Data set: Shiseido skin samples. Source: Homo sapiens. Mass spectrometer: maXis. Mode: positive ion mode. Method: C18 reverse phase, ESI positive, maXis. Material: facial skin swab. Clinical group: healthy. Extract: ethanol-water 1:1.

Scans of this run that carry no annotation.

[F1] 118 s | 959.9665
356.1467:30 442.4868:44 459.9915:39 467.9330:30 497.5762:88 538.0406:30 559.4874:55 680.6977:45 712.9539:23 713.9441:10 730.4403:27 757.7681:47 864.9161:16 940.9865:27 952.6569:10 957.9816:100 958.0538:30 958.1411:24 959.9626:55

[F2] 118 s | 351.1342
177.0424:11 191.0569:9 219.0537:11 227.1311:12 237.0595:6 261.0861:11 263.0802:8 270.0940:12 273.0542:7 278.8533:6 281.0954:9 282.1525:8 291.1274:8 292.1462:9 303.0098:9 307.1179:18 320.1388:9 322.1602:11 325.6501:6 326.9152:9 327.7035:10 329.1964:11 330.0515:13 331.8773:11 349.0712:2 349.1540:19 349.1835:24 351.1357:100

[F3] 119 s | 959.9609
190.1216:21 312.8969:33 379.7474:4 379.9132:6 469.7952:17 499.6625:19 562.5035:13 563.9747:19 640.5936:26 652.3315:15 671.9403:18 698.8287:18 733.1456:17 750.1849:22 807.6838:16 834.8310:23 944.6522:10 957.9855:47 958.0679:19 959.9711:100

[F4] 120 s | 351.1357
101.0455:4 145.0153:6 169.0985:5 185.0209:6 219.0545:7 224.1163:5 233.0700:7 245.0798:7 262.1005:4 263.0790:17 265.0745:5 267.1100:5 271.0884:5 274.9885:6 277.0970:5 288.1129:5 288.8642:7 292.1290:6 294.3158:4 307.7165:9 322.9678:5 324.0769:5 335.1274:5 342.0944:5 349.0163:5 349.1651:5 349.1902:14 351.1365:100

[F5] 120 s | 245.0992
86.0924:14 106.0506:5 132.1017:10 139.0364:2 151.9612:11 183.0260:3 185.1051:4 215.1432:6 245.0988:100

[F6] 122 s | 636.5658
176.0679:100 249.8810:7 329.0172:8 351.1266:21 353.8631:5 355.1284:8 365.4134:3 368.1179:6 374.1603:5 376.8224:7 393.8310:6 413.0184:10 427.2947:8 431.8920:7 442.4695:9 445.9883:9 448.7126:6 456.9292:11 461.9937:7 463.9954:4 480.2163:4 482.0054:6 490.7025:10 504.9733:8 539.0554:4 562.2524:10 578.5967:13 581.9561:7

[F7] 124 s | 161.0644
95.0258:2 100.9916:1 112.9887:1 113.0347:1 117.0396:3 125.9846:2 126.0425:9 135.0473:2 137.0155:1 139.0522:29 143.9950:3 145.0189:4 148.0551:4 161.0644:100

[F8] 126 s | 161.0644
84.9587:1 95.0245:1 104.0568:1 117.0382:5 119.0032:1 121.9960:1 126.0452:7 131.9768:1 134.9965:1 139.0517:24 139.1507:1 140.9892:1 143.0008:1 143.0719:1 143.9995:3 148.0552:6 161.0649:100

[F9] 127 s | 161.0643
84.9530:1 84.9778:1 98.9726:1 100.9941:2 113.0336:2 116.0318:1 117.0396:6 125.9886:2 126.0432:12 130.9653:1 135.0567:2 139.0516:26 142.9969:1 144.0569:1 145.0179:2 148.0544:4 157.0267:1 161.0652:100

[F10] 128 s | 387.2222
107.0678:35 137.0654:63 145.0854:100 151.0959:34 177.1112:41 181.1099:31 189.1141:31 195.0354:59 195.1261:51 219.0523:36 219.0752:23 223.0576:41 225.1311:46 254.1508:25 274.0365:29 275.9313:49 279.9453:35 283.1657:33 292.8903:41 313.0842:43 316.8518:37 344.2229:33 351.1240:41 360.2426:49 370.2696:37 378.2568:39 385.1769:27 385.2108:42

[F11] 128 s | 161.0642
100.9922:1 113.0381:1 117.0383:1 117.0645:1 119.0082:1 125.9853:1 126.0442:4 139.0517:11 143.9952:1 145.0158:2 148.0566:3 161.0648:100

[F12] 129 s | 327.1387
110.0710:20 149.0409:21 175.0537:25 182.9161:22 183.1275:20 189.0901:27 193.0600:41 195.0508:17 204.0914:16 209.0851:19 219.0393:20 231.0215:25 234.8658:29 236.1523:16 253.1520:32 257.0880:26 268.1758:19 280.1685:28 283.1785:19 285.2643:19 291.9116:33 296.9283:15 303.1095:15 307.1362:100 307.1745:23 308.1299:31 312.2092:15 323.0458:26

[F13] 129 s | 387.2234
83.0636:19 89.0674:22 101.0587:14 119.0581:13 120.0816:13 145.0855:23 145.1180:12 158.0969:17 175.0926:14 181.1094:11 192.0866:12 207.1282:11 242.9729:17 246.0105:11 251.1479:23 263.8858:20 268.0810:12 275.0945:11 300.9009:11 307.0556:13 345.0803:17 352.8702:13 359.2118:14 359.2482:11 368.1043:10 371.9755:11 378.6982:12 387.2226:100

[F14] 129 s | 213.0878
151.8837:4 153.0559:14 154.0530:14 160.0555:66 160.0872:4 161.0674:11 175.0258:10 182.0705:40 185.0291:16 191.0779:18 193.0368:8 195.0641:17 195.1279:7 213.0889:100

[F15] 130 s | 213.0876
107.0590:6 116.0013:5 123.0404:9 126.0450:10 133.0850:5 143.9954:7 145.0509:8 154.0542:7 160.0578:66 167.0099:7 167.0623:5 182.0788:9 191.0745:11 194.0057:7 195.1224:9 196.0351:5 213.0873:100

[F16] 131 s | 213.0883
112.9887:6 143.9995:13 152.9475:17 153.0856:14 160.0545:24 162.0025:10 167.0652:17 182.0644:7 191.1558:22 194.9383:9 195.1226:37 195.2278:7 213.0850:100

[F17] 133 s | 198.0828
95.0256:1 101.0233:1 112.0286:2 123.0370:3 130.0418:2 130.1441:1 132.0443:4 140.9645:1 145.0476:1 154.0565:20 167.0662:1 174.9810:1 175.0280:1 176.0699:29 181.0160:1 181.1637:1 193.0384:2 198.0833:100

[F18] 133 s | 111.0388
80.1095:7 90.5266:100 99.0119:24 99.5363:33

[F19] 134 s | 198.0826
84.9576:2 112.9899:2 123.0403:2 132.0427:4 139.0470:2 145.0516:5 149.0178:2 154.0563:18 154.0889:2 156.9679:1 163.0271:1 174.9686:2 175.0285:1 176.0678:13 181.0395:3 189.0782:2 193.0401:2 198.0831:100

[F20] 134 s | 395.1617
115.0854:5 165.0516:3 194.9129:6 212.1081:5 217.0782:4 219.0540:5 219.1522:8 239.1601:4 251.0815:3 257.0558:3 263.0793:11 277.1294:4 298.3635:2 307.1085:10 308.1061:9 336.1420:5 351.1402:8 351.8968:4 355.2263:5 361.8892:4 371.7231:5 390.1631:3 392.2112:7 393.2020:6 393.2947:4 395.1648:100

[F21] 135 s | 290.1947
86.0970:10 99.0420:7 119.1008:11 157.0893:17 174.8981:11 186.1104:7 200.8536:9 200.9917:3 201.1097:89 202.1024:8 209.0682:8 234.9619:8 241.0324:7 243.1541:8 268.0690:9 272.9220:10 274.0986:10 280.9789:3 286.0269:8 290.1965:100

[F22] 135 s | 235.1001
100.9910:3 101.0644:3 112.9919:3 132.0479:4 141.9926:2 145.0520:5 161.1033:1 169.0585:3 182.0695:5 189.0449:2 191.0728:3 200.9232:2 205.0173:3 205.0379:3 207.0507:5 209.7746:1 213.0844:8 217.9406:2 219.0504:5 233.0761:3 235.1010:100

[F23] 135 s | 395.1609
148.0631:8 159.0769:16 191.0335:15 207.0477:13 215.1430:15 224.0466:14 233.1439:10 247.1367:12 248.1624:9 254.7662:2 261.1723:13 263.0487:9 289.1810:10 300.8542:13 307.1125:20 317.0934:8 327.1702:6 339.9049:8 347.1632:12 351.1273:8 356.8261:14 373.1563:6 386.2121:6 393.1768:9 395.1640:100

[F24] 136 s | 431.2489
101.0605:9 119.0713:13 133.0820:20 145.0860:20 163.0981:20 201.1169:10 207.0531:11 207.1216:19 213.0863:9 226.1270:7 252.1442:8 284.1196:8 301.1109:9 325.1850:26 335.0401:18 340.3569:10 353.1628:10 357.2166:8 367.2311:9 369.2066:8 378.8649:7 388.8903:9 395.1590:29 399.1652:8 399.8650:8 417.2072:15 429.2374:9 431.2468:100

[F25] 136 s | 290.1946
89.0614:46 90.9740:48 98.9731:35 115.9739:38 157.0840:77 184.0797:38 186.0929:69 196.0468:93 199.0385:33 201.1135:89 210.0627:60 210.9908:45 234.9955:14 241.0334:55 250.9471:27 252.0562:33 268.0770:100 268.1978:45 277.0715:42 288.1933:32 290.1942:95

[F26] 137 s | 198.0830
100.9897:4 129.0946:2 130.0449:14 139.0350:6 154.0553:14 171.0561:6 174.9842:9 176.0718:23 179.1074:3 181.0359:1 183.0557:4 193.0347:5 198.0817:100

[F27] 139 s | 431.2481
99.0435:10 101.0612:14 107.0744:14 133.0856:24 145.0873:11 151.0916:11 175.0974:23 176.9812:9 181.1015:10 189.1164:9 207.1302:22 231.1715:12 233.0601:12 250.0400:7 264.1003:8 284.1104:10 296.1687:8 303.1649:8 313.1814:8 326.1833:10 332.8585:10 340.0368:8 386.9372:11 389.0769:12 390.0715:11 395.1700:7 429.2460:13 431.2470:100

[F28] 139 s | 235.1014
100.0833:9 116.0322:9 133.0199:8 135.0389:2 147.1237:8 153.0549:10 160.0583:22 161.0599:9 167.0673:20 173.0772:2 182.0703:29 187.0244:5 204.0793:11 205.0439:2 209.0736:9 213.0872:19 217.1077:17 235.0996:100

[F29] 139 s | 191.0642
134.9720:6 138.0317:10 147.0361:3 148.0394:8 159.9988:5 160.0450:7 160.8309:1 161.0621:7 161.9997:6 166.0684:8 172.9683:8 174.9907:8 175.1055:6 178.0057:8 179.0048:12 181.9984:10 186.9574:5 191.0636:100

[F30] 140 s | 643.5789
140.0616:9 157.0853:7 161.0628:10 183.0774:100 207.0546:7 233.0839:5 260.9852:6 298.8230:6 310.9821:6 326.0345:6 370.8983:6 392.9214:4 424.8937:7 428.8930:5 463.0488:4 540.9382:4 543.4799:8 583.2791:4 608.8302:5 633.9987:8 641.3304:8
